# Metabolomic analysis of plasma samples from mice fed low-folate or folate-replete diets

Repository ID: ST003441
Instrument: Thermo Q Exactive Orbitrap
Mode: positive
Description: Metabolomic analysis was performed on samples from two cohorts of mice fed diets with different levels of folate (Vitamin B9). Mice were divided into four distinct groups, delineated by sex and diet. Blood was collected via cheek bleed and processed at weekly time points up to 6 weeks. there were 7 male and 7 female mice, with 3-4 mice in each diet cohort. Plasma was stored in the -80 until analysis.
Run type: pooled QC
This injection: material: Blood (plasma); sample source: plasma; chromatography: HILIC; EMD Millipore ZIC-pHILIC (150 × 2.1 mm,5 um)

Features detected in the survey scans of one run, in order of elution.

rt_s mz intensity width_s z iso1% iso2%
541 744.728 2.3e5 31 - - -
542 229.129 2.1e5 13 - - -
542 868.512 1.3e5 14 - - -
542 212.127 1.2e5 13 - - -
544 217.129 2.1e5 12 - - -
544 781.965 2.1e5 8 - - -
544 803.291 1.9e5 5 - - -
544 213.113 1.0e5 11 - - -
545 710.693 2.7e5 8 - - -
545 212.118 1.2e5 7 - - -
545 270.148 1.1e5 7 - - -
545 186.106 9.1e4 9 - - -
547 251.054 2.3e5 25 - - -
547 165.051 2.1e5 20 - - -
547 252.078 2.0e5 6 - - -
547 803.172 1.7e5 11 - - -
547 744.538 1.5e5 13 - - -
547 142.098 1.5e5 226 - - -
548 304.150 3.1e5 9 - - -
548 212.109 2.9e5 37 - - -
548 386.146 2.8e5 8 - - -
548 297.004 2.4e5 12 - - -
548 781.763 2.1e5 13 - - -
548 439.210 1.9e5 14 - - -
548 143.019 1.7e5 25 - - -
548 380.048 1.7e5 7 - - -
548 323.000 1.6e5 14 - - -
548 157.083 1.3e5 15 - - -
548 384.007 1.3e5 14 - - -
548 162.076 1.2e5 11 - - -
548 212.061 9.5e4 8 - - -
548 175.090 9.5e4 11 - - -
550 390.105 2.3e5 8 - - -
550 403.014 2.0e5 15 - - -
550 744.392 2.0e5 12 - - -
550 184.046 1.7e5 12 - - -
550 275.103 1.6e5 15 - - -
550 144.993 1.2e5 19 - - -
551 309.129 2.9e5 9 - - -
551 383.115 2.8e5 15 - - -
551 301.074 2.6e5 18 - - -
551 873.728 1.9e5 9 - - -
551 252.144 1.6e5 21 - - -
552 710.876 3.0e5 4 - - -
552 653.520 2.4e5 14 - - -
552 398.058 1.5e5 8 - - -
552 190.107 1.3e5 19 - - -
553 128.071 1.1e5 11 - - -
553 128.082 1.0e5 45 - - -
553 331.111 9.1e4 5 - - -
554 445.165 3.0e5 51 - - -
554 968.806 1.7e5 6 - - -
554 714.228 1.2e5 8 - - -
555 132.102 2.7e5 13 - - -
555 968.361 2.0e5 12 - - -
555 873.430 1.8e5 11 - - -
555 109.076 1.2e5 157 - - -
555 180.979 9.3e4 11 - - -
557 708.420 2.3e5 7 - - -
557 225.123 1.9e5 14 - - -
557 208.191 9.7e4 143 - - -
558 225.054 2.4e5 13 - - -
558 359.091 1.6e5 12 - - -
558 189.149 1.4e5 29 - - -
558 213.022 1.2e5 8 - - -
558 206.140 1.1e5 67 - - -
559 131.047 3.1e5 13 - - -
559 358.164 2.3e5 13 - - -
559 744.440 2.0e5 11 - - -
559 207.014 1.5e5 9 - - -
559 315.127 1.2e5 7 - - -
559 149.060 1.0e5 144 - - -
559 80.049 9.2e4 66 - - -
560 803.290 2.2e5 8 - - -
560 130.043 2.0e5 18 - - -
560 294.060 9.3e4 6 - - -
561 130.010 2.6e5 15 - - -
561 147.029 2.2e5 17 - - -
561 173.092 1.7e5 14 - - -
561 311.123 1.5e5 12 - - -
561 136.062 1.1e5 43 - - -
561 177.123 1.1e5 9 - - -
563 708.470 2.4e5 12 - - -
563 744.536 1.9e5 7 - - -
563 172.153 1.4e5 78 - - -
563 381.073 1.4e5 20 - - -
563 338.037 1.2e5 8 - - -
563 173.137 1.2e5 138 - - -
563 147.984 9.5e4 118 - - -
563 130.033 7.7e4 9 - - -
564 743.593 1.4e5 8 - - -
564 81.045 1.1e5 102 - - -
565 130.090 1.8e5 8 - - -
565 744.822 1.7e5 9 - - -
565 156.138 1.1e5 126 - - -
566 676.221 1.8e5 12 - - -
566 398.033 1.1e5 7 - - -
566 803.526 1.1e5 11 - - -
566 190.108 1.1e5 121 - - -
566 177.025 9.1e4 13 - - -
